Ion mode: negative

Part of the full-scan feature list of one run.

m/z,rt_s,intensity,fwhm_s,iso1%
457.781,1135,7.1e0,4,-
103.921,1136,1.3e1,6,-
136.913,1136,8.1e0,3,-
469.776,1137,1.4e1,5,-
183.020,1137,1.8e1,13,-
101.946,1138,8.1e0,4,-
496.752,1138,5.1e0,3,-
174.879,1139,1.9e1,9,-
160.895,1139,8.1e0,4,-
134.865,1139,6.1e0,5,-
541.753,1139,5.1e0,4,-
424.787,1139,7.1e0,6,-
100.937,1140,6.1e0,6,-
129.885,1141,9.1e0,6,-
262.864,1142,2.0e1,4,-
115.920,1142,5.1e0,3,-
116.934,1142,1.4e1,7,-
145.935,1143,1.0e1,3,-
103.921,1144,1.6e1,10,-
160.893,1144,1.2e1,4,-
206.918,1144,7.2e0,3,-
100.957,1144,7.1e0,3,-
152.894,1145,1.1e1,5,-
173.877,1145,2.5e1,6,-
101.943,1146,6.1e0,6,-
156.899,1147,9.1e0,6,-
116.929,1148,1.5e1,6,-
134.991,1148,1.8e1,5,-
262.866,1149,1.3e1,3,-
119.000,1149,9.1e0,5,-
134.987,1150,1.9e1,8,-
469.786,1150,1.1e1,6,-
183.018,1151,1.2e1,4,-
136.913,1151,1.0e1,3,-
162.896,1151,1.7e1,4,-
190.933,1152,2.1e1,8,-
263.871,1153,2.0e1,4,-
210.948,1153,6.1e0,4,-
100.936,1153,5.1e0,4,-
118.994,1154,1.1e1,3,-
160.898,1155,1.3e1,12,-
173.874,1155,2.4e1,12,-
101.947,1155,6.1e0,3,-
134.994,1156,1.3e1,3,-
218.876,1156,1.5e1,6,-
146.901,1157,7.1e0,3,-
116.931,1158,2.1e1,7,-
162.899,1159,1.3e1,10,-
156.902,1160,8.1e0,3,-
117.936,1161,6.1e0,8,-
145.939,1162,1.2e1,3,-
134.993,1163,1.2e1,6,-
144.902,1163,6.1e0,5,-
162.988,1164,1.7e1,4,-
190.934,1164,1.6e1,4,-
103.922,1166,1.6e1,7,-
